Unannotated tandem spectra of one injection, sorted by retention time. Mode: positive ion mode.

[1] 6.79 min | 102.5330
56.9655	100.0
70.0132	15.9
79.0184	40.2
88.0235	22.3

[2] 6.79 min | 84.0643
56.0502	100.0

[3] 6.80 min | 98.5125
56.9655	100.0
57.0453	2.7

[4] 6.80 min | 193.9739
58.0658	24.6
107.0494	16.8
135.0439	100.0
152.9469	4.4
176.0706	2.9

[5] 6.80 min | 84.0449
56.0502	19.4
84.0448	100.0

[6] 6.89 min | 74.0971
56.0502	12.8
57.0342	7.4
57.0454	1.0
57.0707	0.9
57.9314	0.8
68.0844	0.8
74.0970	100.0

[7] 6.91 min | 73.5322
56.0502	100.0
57.0342	33.3
70.4494	61.5
70.4535	28.1

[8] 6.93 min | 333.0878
56.9653	2.4
75.0841	1.8
139.8816	2.0
184.9083	2.4
231.2888	1.9
286.0797	3.2
301.0691	3.2
301.1038	11.8
316.0918	11.3
316.1273	37.5
333.0887	100.0

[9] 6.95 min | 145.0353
60.9872	4.4
62.9297	20.8
78.9974	5.8
97.0076	10.7
103.9558	6.4
104.0087	3.8
121.9661	52.9
122.0193	100.0
145.0350	25.5

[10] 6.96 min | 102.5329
56.9655	100.0
70.0131	7.7
79.0184	42.0
88.0235	13.6

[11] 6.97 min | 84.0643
56.0502	100.0
71.8857	5.8
71.8892	5.1

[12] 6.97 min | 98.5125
56.9655	100.0
57.0454	7.7
70.0657	2.9

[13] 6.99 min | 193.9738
58.0658	26.9
107.0493	18.3
135.0440	100.0

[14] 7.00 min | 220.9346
56.9656	5.9
57.0706	8.7
68.9461	2.0
69.9428	3.7
69.9469	11.1
90.9770	100.0
174.9846	14.7
198.0011	7.6

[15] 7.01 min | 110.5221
56.9655	9.4
60.0450	4.3
69.0453	6.1
72.9376	6.7
77.9990	12.8
79.0184	3.4
87.0044	100.0
88.0046	21.4
88.0235	12.2
90.9479	4.7
93.0451	3.2
96.0095	12.1
97.0098	13.4
97.0288	3.0
99.0138	6.7

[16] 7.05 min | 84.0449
56.0502	19.8
84.0448	100.0

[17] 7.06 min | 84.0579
56.0502	76.5
72.9895	4.0
84.0559	100.0

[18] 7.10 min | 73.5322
56.0502	100.0
57.0342	60.6

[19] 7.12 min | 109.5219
69.0453	4.1
72.9378	4.6
77.9993	12.7
86.0069	4.5
87.0045	100.0
90.9482	2.9
96.0097	11.3
98.0141	2.9

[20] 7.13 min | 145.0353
62.9298	37.7
78.9977	9.3
84.9600	3.7
97.0079	13.8
103.9557	14.1
104.0088	2.0
121.9662	85.7
122.0193	100.0
145.0352	30.7

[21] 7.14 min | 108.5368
56.9655	8.8
67.0550	26.0
81.0705	11.2
86.0068	100.0

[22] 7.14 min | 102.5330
56.9655	100.0
70.0133	9.5
79.0184	36.1
88.0234	13.8

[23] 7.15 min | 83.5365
51.2082	38.1
56.0502	100.0
62.8366	44.5
71.7228	74.0

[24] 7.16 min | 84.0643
56.0502	100.0

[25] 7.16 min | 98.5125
56.9655	100.0
57.0454	7.7
70.0170	6.9
70.0210	6.3
70.0656	2.4
81.0702	3.0

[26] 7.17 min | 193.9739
58.0658	29.0
107.0493	16.6
135.0440	100.0
170.9569	2.6

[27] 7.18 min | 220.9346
56.9654	2.8
57.0705	3.6
90.9770	100.0
174.9841	12.0
196.0465	2.2
198.0000	6.5

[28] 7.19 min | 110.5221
56.9655	9.4
60.0451	4.5
69.0454	6.1
72.9377	7.4
77.9992	17.2
87.0045	100.0
88.0046	26.4
88.0235	8.6
90.9482	3.6
93.0453	2.6
96.0097	14.6
97.0099	15.0
99.0139	6.6

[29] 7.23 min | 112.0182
56.9655	28.6
67.0545	6.0
68.0080	14.1
69.0299	6.8
77.0133	32.9
86.0183	9.5
89.0023	100.0
98.0076	54.2
100.0117	7.3
109.9119	6.4
112.0176	21.2

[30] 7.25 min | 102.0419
56.9655	100.0
70.0131	9.5
79.0184	49.4
88.0236	17.9

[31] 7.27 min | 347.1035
75.0973	2.0
90.9342	2.0
132.1045	1.9
276.0953	2.0
315.0853	2.4
315.1200	4.3
319.1123	2.7
330.1068	9.4
330.1432	21.2
347.1042	100.0

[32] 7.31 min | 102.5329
56.9655	100.0
70.0132	13.8
70.9804	6.0
79.0184	41.4
88.0236	16.4

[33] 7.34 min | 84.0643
56.0502	100.0
71.8832	7.0
71.8868	7.5
75.9488	4.5

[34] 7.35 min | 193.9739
58.0658	29.3
107.0495	19.7
135.0441	100.0

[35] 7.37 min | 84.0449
56.0502	21.4
84.0449	100.0

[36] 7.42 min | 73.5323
56.0502	100.0
57.0457	14.2
60.9794	13.0
71.5392	19.6
71.5426	15.0

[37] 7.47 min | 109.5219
67.0549	2.0
69.0452	4.2
72.9377	5.0
77.9992	15.5
86.0069	4.3
87.0044	100.0
90.9482	3.2
96.0096	12.7
98.0140	3.5

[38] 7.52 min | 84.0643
56.0502	100.0

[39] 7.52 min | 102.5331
56.9655	100.0
70.0132	13.5
79.0184	47.5
88.0234	14.8

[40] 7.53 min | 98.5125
56.9655	100.0
57.0454	16.8
70.0656	14.5
82.0657	3.2

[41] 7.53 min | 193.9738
58.0658	26.9
107.0492	18.9
135.0440	100.0

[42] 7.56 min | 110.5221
56.9654	4.9
60.0451	3.1
69.0452	10.3
70.0656	3.4
72.9377	8.6
77.9991	15.6
79.0183	3.6
83.0608	3.2
87.0044	100.0
88.0045	34.9
88.0237	8.0
90.9480	5.1
96.0095	13.2
97.0098	22.7
99.0142	9.0

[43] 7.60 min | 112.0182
56.9657	5.7
77.0134	16.2
79.9968	5.2
89.0023	100.0
95.0239	3.3
98.0076	65.5
112.0181	24.5

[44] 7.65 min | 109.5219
67.0549	2.2
69.0454	5.4
72.9376	4.4
77.9993	12.9
86.0068	3.1
87.0044	100.0
90.9479	3.4
93.0450	2.4
96.0096	12.2
98.0136	4.7

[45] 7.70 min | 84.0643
56.0502	100.0

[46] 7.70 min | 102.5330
56.9655	100.0
70.0131	13.1
79.0184	36.8
88.0235	15.2

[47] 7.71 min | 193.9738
58.0658	26.1
107.0493	18.8
135.0440	100.0
176.0708	2.2

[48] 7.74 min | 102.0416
56.9655	100.0
70.0132	11.1
79.0183	47.6
88.0235	23.8

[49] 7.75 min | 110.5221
56.9654	4.6
69.0453	6.5
70.0656	3.4
72.9376	6.4
77.9992	10.7
79.0183	2.1
87.0044	100.0
88.0046	46.4
90.9481	6.1
93.0450	3.3
96.0097	12.6
97.0098	24.2
99.0135	5.0

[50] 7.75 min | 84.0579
56.0502	63.5
84.0560	100.0

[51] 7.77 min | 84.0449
56.0502	23.2
84.0449	100.0

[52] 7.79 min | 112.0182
56.9656	2.8
68.0081	4.2
70.0658	3.2
77.0135	9.9
79.9971	2.9
84.0449	3.6
84.0812	3.9
88.0047	5.5
89.0024	100.0
98.0076	52.1
100.0115	4.0
101.0113	4.6
112.0183	25.7

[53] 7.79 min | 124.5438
83.0609	100.0
84.0451	10.3
84.0561	18.4
107.0606	27.7

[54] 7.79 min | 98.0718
56.9655	38.9
57.0454	7.0
70.0657	4.5
98.0716	100.0

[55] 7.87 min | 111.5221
71.0305	19.1
87.1042	4.6
88.0046	100.0
89.0023	41.1
90.9358	5.5
97.0098	67.5
98.0076	30.8

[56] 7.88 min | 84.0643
56.0502	100.0
71.8850	6.7

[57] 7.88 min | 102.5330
56.9655	100.0
70.0130	8.3
79.0184	36.8
88.0235	11.7
97.0286	3.1

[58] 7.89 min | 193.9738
58.0658	19.2
107.0494	18.6
135.0440	100.0
176.0707	4.3

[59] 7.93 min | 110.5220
56.9656	4.6
69.0453	12.4
69.0706	4.0
70.0657	2.4
72.9375	8.1
77.9992	13.6
78.9994	5.5
83.0607	2.5
87.0044	100.0
88.0046	77.8
90.9479	5.1
93.0450	4.2
96.0097	13.3
97.0099	41.0
99.0137	6.8

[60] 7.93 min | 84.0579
56.0502	52.1
84.0560	100.0

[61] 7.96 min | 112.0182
56.9657	2.2
77.0133	7.6
79.9969	2.9
84.0811	2.3
88.0046	3.2
89.0023	100.0
97.0095	4.1
98.0075	57.4
100.0117	4.5
101.0121	3.0
112.0180	25.4

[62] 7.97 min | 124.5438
83.0608	100.0
84.0449	20.2
84.0560	23.2
107.0605	32.4

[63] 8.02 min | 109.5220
69.0453	7.8
72.9376	5.4
74.9983	2.8
77.9993	15.1
86.0068	4.6
87.0044	100.0
90.9482	4.0
93.0451	3.4
96.0096	9.8
98.0139	10.9

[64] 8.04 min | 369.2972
56.9446	0.9
64.8864	1.0
65.9299	0.9
65.9709	1.0
95.0854	1.2
160.0416	0.9
219.1745	4.7
220.1775	2.1
278.9306	1.1
335.1543	2.2
339.1168	1.6
348.6965	14.7
349.1967	1.8
353.1318	1.3
354.1410	5.3
369.2969	100.0

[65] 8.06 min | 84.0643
52.0455	6.6
56.0502	100.0

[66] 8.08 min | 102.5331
56.9655	100.0
70.0133	8.8
79.0184	40.0
85.0291	2.0
88.0235	19.8

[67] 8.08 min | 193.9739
58.0658	23.2
107.0494	17.3
135.0440	100.0
176.0703	2.1

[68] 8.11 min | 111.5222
68.0365	3.2
70.0657	5.9
88.0046	100.0
89.0023	37.4
97.0098	40.6
98.0077	24.0
100.0150	3.1
103.0353	2.5

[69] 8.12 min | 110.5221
69.0454	10.2
70.0656	3.2
72.9377	3.9
77.9992	10.2
78.9990	7.2
87.0044	86.7
88.0046	100.0
90.9482	4.7
93.0450	4.1
96.0096	9.8
97.0098	53.9
99.0141	6.3
106.0151	3.7

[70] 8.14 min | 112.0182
70.0657	3.3
84.0813	2.8
88.0046	7.3
89.0023	100.0
97.0098	2.8
98.0076	66.7
100.0142	6.6
101.0118	4.4
112.0180	35.2

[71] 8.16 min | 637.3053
55.0550	7.7
57.0706	50.8
65.0392	6.9
83.0496	66.1
91.0546	13.0
141.0699	9.8
147.1166	48.3
151.0150	10.3
159.0804	6.8
175.0157	10.2
227.0461	7.3
239.0463	12.9
337.0229	80.0
393.0858	21.6
469.1151	8.5
525.1797	21.7
581.2421	100.0
637.3017	50.6

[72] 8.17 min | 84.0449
56.0502	18.9
84.0448	100.0

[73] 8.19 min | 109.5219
67.0547	3.9
69.0453	12.7
74.9981	2.3
77.9992	14.5
86.0069	4.2
87.0044	100.0
89.0087	4.1
90.9479	2.2
93.0449	3.8
96.0096	11.6
98.0139	16.6

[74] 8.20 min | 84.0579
56.0502	53.6
68.0433	3.3
84.0560	100.0

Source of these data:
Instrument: Q Exactive Plus
Study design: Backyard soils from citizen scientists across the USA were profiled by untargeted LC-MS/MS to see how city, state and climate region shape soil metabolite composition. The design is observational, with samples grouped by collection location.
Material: backyard soil
Extract: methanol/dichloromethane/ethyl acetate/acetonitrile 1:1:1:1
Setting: city: Oklahoma City
State: OK
Method: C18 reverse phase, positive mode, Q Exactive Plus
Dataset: Universtiy of Oklahoma USA soils 2019
Tags: soil, citizen science
